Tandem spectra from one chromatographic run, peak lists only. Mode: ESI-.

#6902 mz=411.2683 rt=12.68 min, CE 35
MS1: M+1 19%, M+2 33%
mass = [78.918,86.937,104.895,108.845,111.149,119.988,139.006,187.865,305.749,336.986,342.172];
I = [100,32,34,33,34,33,31,29,31,33,30];

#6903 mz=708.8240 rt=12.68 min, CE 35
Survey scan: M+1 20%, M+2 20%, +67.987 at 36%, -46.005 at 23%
mass = [164.927,174.956,214.218,269.738,308.195,368.888,480.494,499.151,511.654,562.062,691.066];
I = [93,100,44,45,54,52,44,49,54,46,48];

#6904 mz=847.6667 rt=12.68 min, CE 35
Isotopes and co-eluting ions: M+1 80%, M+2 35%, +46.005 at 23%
mass = [96.045,138.168,250.743,361.398,370.707,522.187,627.517,669.565,741.606,801.663];
I = [13,15,22,22,19,23,67,100,23,77];

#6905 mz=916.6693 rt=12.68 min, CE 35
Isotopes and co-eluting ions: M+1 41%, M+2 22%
mass = [125.989,143.916,153.905,183.041,191.167,232.286,289.115,318.110,400.208,452.507,463.361,497.173];
I = [58,56,61,62,72,84,100,81,90,91,86,79];

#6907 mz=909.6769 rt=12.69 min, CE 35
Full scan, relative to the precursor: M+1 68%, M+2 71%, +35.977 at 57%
mass = [98.116,101.028,113.869,122.084,134.870,154.193,161.012,278.083,395.238,413.454,595.710,712.667,888.120];
I = [46,45,48,54,60,63,67,86,95,79,100,92,83];

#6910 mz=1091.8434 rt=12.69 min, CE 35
mass = [106.134,113.051,161.845,162.860,167.188,173.876,257.827,283.061,342.072];
I = [54,48,62,57,68,95,78,86,100];

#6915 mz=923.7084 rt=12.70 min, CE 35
mass = [151.196,154.995,189.156,266.749,286.078,301.749,342.198,380.420,458.374,723.178,743.605,744.608,745.608,877.703];
I = [15,18,18,18,18,18,20,20,20,27,33,30,100,81];

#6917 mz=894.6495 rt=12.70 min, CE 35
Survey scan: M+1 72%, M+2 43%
mass = [117.078,145.875,202.063,324.203,326.216,380.353,492.318,728.029,819.413];
I = [70,95,89,84,91,94,100,93,90];

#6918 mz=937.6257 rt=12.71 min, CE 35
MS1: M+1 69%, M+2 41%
mass = [148.053,159.810,344.161,369.735,892.622];
I = [5,5,6,7,100];

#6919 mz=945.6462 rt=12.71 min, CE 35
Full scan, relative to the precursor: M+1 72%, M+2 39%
mass = [98.021,112.985,178.903,204.218,257.183,300.294,480.918,703.048,732.187];
I = [25,100,28,35,33,37,36,36,43];

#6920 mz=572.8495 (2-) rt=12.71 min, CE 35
mass = [125.322,164.926,173.405,174.955,232.914,242.942,263.431,300.901,368.887,370.754,480.290,526.335,558.914,748.957];
I = [10,50,100,35,28,14,11,38,37,10,10,15,10,12];

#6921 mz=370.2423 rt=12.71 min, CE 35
mass = [112.985,131.931,176.964,198.141,310.098,310.302];
I = [100,41,44,39,43,45];

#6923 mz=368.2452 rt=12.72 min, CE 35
mass = [65.995,86.067,123.117,199.044,224.076,232.087,287.268,296.097,324.091,349.361];
I = [25,22,26,28,34,25,30,40,100,27];

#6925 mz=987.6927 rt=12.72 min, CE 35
mass = [112.985,595.740,687.489,819.583,941.780];
I = [4,3,5,3,100];

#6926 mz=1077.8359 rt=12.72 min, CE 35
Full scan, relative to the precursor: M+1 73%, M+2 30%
mass = [116.157,141.120,156.991,192.046,202.799,365.789,941.781,1066.667];
I = [5,7,8,9,8,12,100,9];

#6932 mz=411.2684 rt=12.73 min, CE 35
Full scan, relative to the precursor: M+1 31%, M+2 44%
mass = [78.918,93.922,161.064,184.193,227.740,274.121,389.154];
I = [100,47,57,42,51,58,45];

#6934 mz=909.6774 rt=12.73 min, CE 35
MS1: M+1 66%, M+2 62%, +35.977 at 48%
mass = [94.036,172.875,218.258,220.873,271.228,286.932,287.292,513.651,521.474,651.554];
I = [44,68,89,73,80,82,91,100,94,95];

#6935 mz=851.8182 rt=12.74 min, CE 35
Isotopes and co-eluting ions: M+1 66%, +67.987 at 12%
mass = [99.856,124.055,133.872,142.952,255.231,320.041,610.137,650.541,692.775,851.818];
I = [5,7,7,6,63,9,9,12,9,100];

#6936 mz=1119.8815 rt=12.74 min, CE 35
mass = [169.791,190.941,305.325,318.744,322.277,451.549,466.915,486.285,574.449,714.929,941.781,990.434,1055.850,1104.827];
I = [6,7,7,7,8,9,8,7,8,7,100,7,13,7];

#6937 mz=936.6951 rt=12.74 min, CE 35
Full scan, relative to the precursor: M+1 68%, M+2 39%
mass = [94.122,96.123,104.087,119.922,120.014,128.105,168.138,172.130,237.178,287.291,331.103,667.487,679.648,780.471];
I = [46,49,61,63,69,68,74,74,94,93,90,97,100,94];

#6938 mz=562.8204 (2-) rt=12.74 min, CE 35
mass = [147.260,147.295,147.304,147.313,147.322,147.331,147.349,173.408,224.859,229.109,283.694,332.505,358.859,383.651];
I = [16,25,27,68,20,18,16,100,16,18,18,17,26,20];

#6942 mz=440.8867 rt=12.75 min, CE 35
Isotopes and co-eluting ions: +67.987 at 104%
mass = [146.960,174.955,192.243,272.775,304.912,431.851,435.503];
I = [36,100,10,9,81,10,10];

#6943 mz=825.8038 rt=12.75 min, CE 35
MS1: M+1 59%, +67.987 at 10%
mass = [129.006,138.079,140.836,145.001,166.983,195.793,255.232,283.263,477.395,549.570,593.803,825.803];
I = [3,3,3,3,3,3,36,26,4,4,4,100];

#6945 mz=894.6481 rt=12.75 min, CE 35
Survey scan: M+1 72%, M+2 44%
mass = [93.875,114.907,124.894,137.089,198.873,258.774,398.198,409.928,826.805];
I = [47,52,70,71,75,87,82,81,100];

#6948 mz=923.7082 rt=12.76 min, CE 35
mass = [148.015,174.002,192.987,207.080,216.911,226.201,282.005,355.401,484.913,675.417,743.603,744.607,745.608,877.705];
I = [22,17,21,19,21,20,26,23,23,23,36,47,100,94];

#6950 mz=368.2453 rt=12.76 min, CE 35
mass = [77.910,178.213,182.140,199.044,224.076,256.717,296.096,324.092,358.428];
I = [24,27,34,29,43,27,49,100,29];

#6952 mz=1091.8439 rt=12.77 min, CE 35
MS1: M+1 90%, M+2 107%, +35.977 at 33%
mass = [104.927,114.920,116.093,134.969,135.829,137.958,404.028,529.151,807.171,815.323,909.801];
I = [63,51,49,67,56,59,93,100,83,93,94];

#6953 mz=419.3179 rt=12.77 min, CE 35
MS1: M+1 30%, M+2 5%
mass = [137.050,165.170,216.936,234.126,270.171,357.282,375.275];
I = [38,31,35,35,37,100,35];

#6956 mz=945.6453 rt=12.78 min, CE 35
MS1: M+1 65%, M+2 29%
mass = [112.985,132.985,137.109,143.139,146.828,152.086,159.030,163.010,175.150,179.818,190.217,280.254,550.503,803.173];
I = [100,17,17,17,17,26,21,22,24,21,25,23,27,29];

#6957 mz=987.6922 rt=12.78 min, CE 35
mass = [112.985,687.486,819.583,941.781];
I = [5,5,4,100];

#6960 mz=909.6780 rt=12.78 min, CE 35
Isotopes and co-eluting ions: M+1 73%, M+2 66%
mass = [147.040,212.918,386.027,400.681,463.304,463.426,618.870];
I = [67,84,85,95,94,88,100];

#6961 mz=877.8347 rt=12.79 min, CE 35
mass = [609.508,627.518,699.558,741.605,831.654,877.834];
I = [5,5,100,80,63,5];

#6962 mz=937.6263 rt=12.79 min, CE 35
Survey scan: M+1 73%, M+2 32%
mass = [112.105,113.000,166.956,218.902,279.146,328.354,356.848,401.475,794.059,892.622];
I = [5,6,6,8,8,7,7,8,9,100];

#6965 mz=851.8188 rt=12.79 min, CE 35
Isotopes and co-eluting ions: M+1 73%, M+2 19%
mass = [123.878,126.862,158.050,188.874,227.200,253.216,255.231,281.247,283.262,420.899,851.818];
I = [2,2,2,3,2,3,42,22,8,3,100];

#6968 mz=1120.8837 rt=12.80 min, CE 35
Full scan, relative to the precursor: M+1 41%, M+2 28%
mass = [124.974,128.137,142.095,147.100,197.801,205.953,338.768,361.978,386.428,502.051,941.782,942.784];
I = [7,9,8,10,10,10,11,10,11,12,23,100];

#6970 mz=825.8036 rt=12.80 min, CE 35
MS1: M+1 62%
mass = [169.858,227.200,237.220,255.231,266.834,283.262,325.050,472.386,677.854,825.803];
I = [2,3,2,42,1,30,2,2,2,100];

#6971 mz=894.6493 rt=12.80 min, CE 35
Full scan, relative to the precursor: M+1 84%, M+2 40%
mass = [159.133,239.119,279.936,319.065,355.280,398.429,530.976,766.966,784.163,826.809];
I = [53,75,65,63,64,57,76,70,71,100];

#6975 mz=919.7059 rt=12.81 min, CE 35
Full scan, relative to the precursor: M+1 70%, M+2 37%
mass = [610.510,741.605,742.607,874.703];
I = [3,21,100,41];

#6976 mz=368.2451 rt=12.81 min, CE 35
mass = [76.002,94.896,97.012,224.076,229.052,265.717,296.096,306.987,324.091,326.301];
I = [20,21,21,40,23,25,30,21,100,24];

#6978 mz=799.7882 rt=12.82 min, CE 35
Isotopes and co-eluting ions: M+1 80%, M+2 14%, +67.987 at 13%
mass = [88.868,102.925,103.858,106.012,119.057,119.063,152.985,208.228,255.231,283.262,633.045,725.248,799.788];
I = [3,2,2,3,3,2,3,4,38,32,5,5,100];

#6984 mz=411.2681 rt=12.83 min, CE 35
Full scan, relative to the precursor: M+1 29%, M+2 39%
mass = [78.918,104.343,122.594,147.289,147.297,147.306,147.317,147.326,147.335,147.343,171.826,173.406,196.559,288.592];
I = [24,14,12,23,20,40,38,22,21,16,13,100,12,14];

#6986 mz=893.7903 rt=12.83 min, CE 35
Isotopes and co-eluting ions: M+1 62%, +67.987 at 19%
mass = [93.096,219.982,255.231,283.262,459.444,825.803,893.789];
I = [14,26,81,43,25,100,77];

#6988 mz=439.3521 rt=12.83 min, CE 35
mass = [71.987,166.923,174.955,211.271,288.350,330.151];
I = [31,100,58,24,25,23];

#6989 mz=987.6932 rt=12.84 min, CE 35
mass = [112.985,547.873,687.482,941.779];
I = [4,3,4,100];

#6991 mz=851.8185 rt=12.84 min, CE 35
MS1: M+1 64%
mass = [253.215,255.231,265.836,281.247,283.263,291.339,401.072,403.863,461.264,471.721,545.695,613.219,760.784,851.818];
I = [3,30,3,40,8,3,3,3,3,3,3,3,3,100];

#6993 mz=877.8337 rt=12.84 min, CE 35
mass = [609.507,627.518,699.557,741.604,831.654,877.834];
I = [6,4,100,82,83,7];

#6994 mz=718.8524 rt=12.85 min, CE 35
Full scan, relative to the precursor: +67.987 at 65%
mass = [83.870,106.107,174.956,242.944,247.902,248.314,330.748,378.919,464.396,657.861,667.132];
I = [26,24,100,44,26,24,29,54,25,26,29];

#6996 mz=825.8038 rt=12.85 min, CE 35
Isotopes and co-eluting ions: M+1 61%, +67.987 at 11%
mass = [114.853,123.131,194.174,227.200,255.231,281.247,283.262,475.671,495.165,517.787,688.807,792.429,825.803];
I = [1,1,2,3,30,9,24,2,2,2,2,2,100];

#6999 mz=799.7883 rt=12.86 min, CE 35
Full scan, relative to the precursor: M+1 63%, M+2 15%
mass = [102.933,129.037,145.018,147.057,154.848,191.234,255.232,256.234,284.266,634.569];
I = [31,39,45,43,43,49,59,100,90,57];

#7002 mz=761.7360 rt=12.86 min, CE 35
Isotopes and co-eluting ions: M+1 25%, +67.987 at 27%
mass = [96.135,108.951,116.047,150.863,209.012,237.175,283.263,327.294,460.176,503.589];
I = [7,10,9,14,14,17,100,14,15,16];

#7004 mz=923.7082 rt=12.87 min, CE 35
mass = [176.208,199.035,215.976,231.928,245.171,394.020,535.658,723.221,743.606,744.606,745.607,816.266,876.697,877.701];
I = [26,25,24,27,27,26,29,28,76,49,100,34,37,37];

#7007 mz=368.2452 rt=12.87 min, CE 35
mass = [104.855,132.166,137.127,199.045,224.076,268.066,296.097,306.005,324.092,331.806];
I = [26,25,28,36,59,30,62,27,100,31];

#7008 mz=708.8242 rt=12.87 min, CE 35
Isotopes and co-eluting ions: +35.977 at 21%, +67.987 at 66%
mass = [164.927,174.956,176.206,256.780,300.902,368.889,407.337,498.510,637.218];
I = [70,100,40,42,59,58,43,44,51];

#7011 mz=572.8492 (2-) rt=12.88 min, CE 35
mass = [139.850,164.926,173.408,174.955,192.774,214.859,232.913,242.942,300.901,368.888,627.353,787.352,911.291,1059.793];
I = [6,20,100,31,6,6,14,15,13,19,7,6,6,7];

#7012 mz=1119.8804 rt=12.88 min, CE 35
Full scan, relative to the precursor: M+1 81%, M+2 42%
mass = [111.094,119.892,141.141,188.962,254.231,255.110,325.697,393.121,541.338,770.911,941.780,1055.869];
I = [7,8,7,8,9,9,9,9,12,10,100,14];

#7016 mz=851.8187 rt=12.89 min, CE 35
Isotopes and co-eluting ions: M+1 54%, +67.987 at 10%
mass = [201.030,233.265,253.216,255.232,281.247,321.240,376.008,386.957,423.026,426.204,525.145,569.513,572.545,851.818];
I = [4,4,6,14,37,5,5,5,5,5,4,6,5,100];

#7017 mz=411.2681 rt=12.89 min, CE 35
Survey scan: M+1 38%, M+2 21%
mass = [90.919,98.860,119.875,149.857,154.118,196.904,281.270,298.168,308.270,371.014];
I = [92,88,83,85,99,88,92,89,98,100];

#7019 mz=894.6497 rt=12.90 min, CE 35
mass = [208.021,228.814,228.947,229.206,315.901,585.454,659.732,862.160,875.022];
I = [67,74,81,66,96,86,79,87,100];

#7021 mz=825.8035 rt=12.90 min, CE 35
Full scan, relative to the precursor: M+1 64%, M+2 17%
mass = [145.948,158.827,166.928,213.052,255.231,281.247,283.262,415.272,442.916,474.733,533.321,559.660,642.672,825.803];
I = [2,2,3,3,19,35,18,3,3,3,3,4,3,100];

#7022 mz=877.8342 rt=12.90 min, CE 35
mass = [609.507,627.518,699.558,741.605,831.654,877.835];
I = [5,4,100,73,57,4];

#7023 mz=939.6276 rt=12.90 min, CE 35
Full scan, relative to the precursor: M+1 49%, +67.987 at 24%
mass = [163.199,181.904,360.089,491.478,579.694,598.948,893.624];
I = [10,10,13,13,13,12,100];

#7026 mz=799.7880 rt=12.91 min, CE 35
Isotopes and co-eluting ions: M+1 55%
mass = [111.098,213.149,227.200,255.231,283.263,335.085,348.961,435.167,533.569,563.444,684.682,699.790,764.664,799.789];
I = [2,3,8,42,23,3,3,3,3,3,3,3,3,100];

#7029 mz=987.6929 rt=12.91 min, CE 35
mass = [112.985,687.482,819.590,901.333,941.781];
I = [3,3,3,3,100];

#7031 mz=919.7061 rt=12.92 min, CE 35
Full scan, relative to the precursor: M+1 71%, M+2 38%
mass = [741.604,742.606,874.702];
I = [21,100,41];

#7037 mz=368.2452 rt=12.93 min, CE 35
mass = [109.141,173.103,199.044,224.075,225.215,251.998,296.097,324.092,345.988];
I = [22,21,24,42,27,23,62,100,20];

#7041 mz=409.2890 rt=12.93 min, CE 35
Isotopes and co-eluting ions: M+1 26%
mass = [104.923,147.150,193.185,260.003,355.377,404.039];
I = [85,88,86,82,79,100];

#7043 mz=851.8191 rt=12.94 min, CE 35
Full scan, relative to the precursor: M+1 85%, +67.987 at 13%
mass = [90.017,105.010,216.139,253.216,255.232,281.247,300.836,369.351,383.159,397.747,600.823,737.773,851.818];
I = [5,6,9,16,15,37,9,9,11,8,12,10,100];

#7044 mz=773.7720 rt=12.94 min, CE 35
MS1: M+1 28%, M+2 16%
mass = [168.911,199.041,220.191,255.231,277.235,283.263,463.287,595.385,630.388,706.746,727.482,728.904,731.141,773.773];
I = [12,12,12,48,14,21,18,44,13,15,36,15,14,100];

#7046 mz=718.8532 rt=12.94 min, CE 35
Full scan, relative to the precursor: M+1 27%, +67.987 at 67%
mass = [106.132,110.007,118.116,174.957,656.049];
I = [25,25,23,100,26];

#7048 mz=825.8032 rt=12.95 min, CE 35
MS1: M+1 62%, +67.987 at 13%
mass = [103.990,105.893,118.128,142.822,253.216,255.231,281.247,283.296,417.353,647.337,779.533,825.803];
I = [4,4,3,5,8,22,32,7,8,7,8,100];

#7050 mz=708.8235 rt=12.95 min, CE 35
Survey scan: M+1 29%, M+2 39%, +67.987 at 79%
mass = [86.983,98.031,99.875,124.948,159.988,164.927,174.956,300.902,368.889,439.994,488.283,547.258];
I = [46,44,46,43,56,87,56,54,100,52,48,52];

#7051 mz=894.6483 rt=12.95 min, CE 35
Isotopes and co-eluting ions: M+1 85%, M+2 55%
mass = [126.126,164.878,165.949,506.181,519.566];
I = [57,63,75,82,100];

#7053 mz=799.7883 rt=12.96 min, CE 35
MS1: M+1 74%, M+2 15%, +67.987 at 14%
mass = [88.883,94.072,101.954,112.985,140.055,147.127,169.105,224.951,255.232,283.263,321.883,396.755,430.149,799.789];
I = [4,3,4,4,6,6,6,7,40,18,7,6,8,100];

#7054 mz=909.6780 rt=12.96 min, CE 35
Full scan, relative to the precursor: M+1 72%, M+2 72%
mass = [113.986,125.920,195.172,198.920,290.204,305.284,342.361,392.861,432.422,543.215,796.543,846.857];
I = [64,58,76,80,100,86,84,79,88,84,92,90];

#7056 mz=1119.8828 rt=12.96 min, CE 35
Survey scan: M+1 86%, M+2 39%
mass = [118.041,132.138,163.831,173.213,190.867,210.062,340.704,452.922,743.062,867.486,923.769,941.780,1055.872,1078.306];
I = [5,4,5,4,6,5,5,6,6,6,7,100,8,6];

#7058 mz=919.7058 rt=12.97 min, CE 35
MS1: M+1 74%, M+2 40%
mass = [741.605,742.607,874.703];
I = [19,100,35];

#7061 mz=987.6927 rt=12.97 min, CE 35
mass = [112.985,687.483,819.582,941.779];
I = [4,4,4,100];

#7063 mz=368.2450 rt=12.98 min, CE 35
mass = [69.934,71.012,75.013,104.059,180.791,224.077,296.097,324.091,361.751];
I = [46,53,41,42,36,49,100,95,49];

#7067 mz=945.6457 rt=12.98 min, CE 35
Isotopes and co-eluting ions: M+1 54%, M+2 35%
mass = [112.985,115.119,115.883,192.872,327.676,361.936,372.365,432.456,452.758,501.858,574.315,705.590,749.488,898.849];
I = [100,41,39,52,57,62,61,59,65,70,70,63,63,60];

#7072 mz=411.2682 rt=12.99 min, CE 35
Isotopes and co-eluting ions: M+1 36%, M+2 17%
mass = [78.918,95.024,138.927,201.914,248.202,256.036];
I = [100,50,51,52,63,51];

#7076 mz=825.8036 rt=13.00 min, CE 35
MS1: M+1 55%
mass = [119.891,155.055,208.259,229.004,233.917,246.803,281.247,281.819,406.440,570.791,614.171,738.836,779.538,825.804];
I = [10,12,13,14,14,14,43,15,15,15,17,21,21,100];

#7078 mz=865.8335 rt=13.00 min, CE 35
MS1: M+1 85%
mass = [137.167,152.094,255.232,269.247,289.827,390.323,471.016,668.479,700.135,733.598,767.921,819.581,845.205,865.835];
I = [10,9,20,23,14,13,13,13,14,13,13,92,14,100];

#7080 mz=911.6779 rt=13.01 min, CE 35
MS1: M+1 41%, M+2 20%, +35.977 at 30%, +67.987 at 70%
mass = [104.866,113.872,121.853,130.949,168.051,190.774,219.219,289.956,314.931,327.236,355.049,453.056,793.341,809.864];
I = [68,64,49,76,85,81,79,92,99,100,87,89,88,95];

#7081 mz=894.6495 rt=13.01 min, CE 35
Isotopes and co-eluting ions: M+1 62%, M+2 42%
mass = [140.855,147.971,217.207,238.958,239.190,242.066,470.781,538.686,849.575];
I = [42,42,55,54,52,50,53,60,100];

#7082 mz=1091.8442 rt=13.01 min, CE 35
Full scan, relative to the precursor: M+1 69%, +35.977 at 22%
mass = [118.086,130.945,156.155,194.224,274.218,325.843,333.297,357.916,511.783,796.690,983.740];
I = [45,39,45,45,56,57,63,53,59,60,100];

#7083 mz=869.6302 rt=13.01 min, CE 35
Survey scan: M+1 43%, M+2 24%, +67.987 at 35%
mass = [102.008,225.000,287.875,435.844,754.016,850.390];
I = [50,74,76,91,85,100];

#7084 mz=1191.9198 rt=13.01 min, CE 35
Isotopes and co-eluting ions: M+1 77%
mass = [149.157,152.893,195.974,257.825,315.124,817.464,998.796,1014.821,1056.869];
I = [17,18,16,19,19,18,28,77,100];

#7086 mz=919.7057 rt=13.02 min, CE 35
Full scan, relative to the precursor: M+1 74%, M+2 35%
mass = [610.510,741.604,742.606,874.702];
I = [4,20,100,42];

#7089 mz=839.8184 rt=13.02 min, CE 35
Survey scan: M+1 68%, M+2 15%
mass = [131.836,165.149,214.766,216.999,255.231,269.247,283.262,327.198,400.831,532.121,662.499,839.819];
I = [7,7,9,8,15,35,13,8,8,9,11,100];

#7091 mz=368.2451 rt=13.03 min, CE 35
mass = [95.907,199.044,224.076,268.067,296.097,323.142,324.091];
I = [34,38,93,33,86,35,100];

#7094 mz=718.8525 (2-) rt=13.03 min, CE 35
mass = [147.294,147.302,147.312,147.322,173.407,174.955,206.711,214.195,242.942,310.929,339.617,378.916,672.362,836.397];
I = [25,27,62,25,100,45,16,17,55,34,17,22,24,16];

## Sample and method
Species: Homo sapiens
Instrument: Obitrap ID-X Tribrid
Study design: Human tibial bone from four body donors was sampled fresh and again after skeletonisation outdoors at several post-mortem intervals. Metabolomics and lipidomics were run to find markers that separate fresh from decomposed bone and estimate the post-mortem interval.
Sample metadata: decomposition stage: Skeletonised; clinical group: deceased body donor; time: 219 days post-mortem; material: tibial bone; method: HILIC, negative ESI, metabolomics
Project: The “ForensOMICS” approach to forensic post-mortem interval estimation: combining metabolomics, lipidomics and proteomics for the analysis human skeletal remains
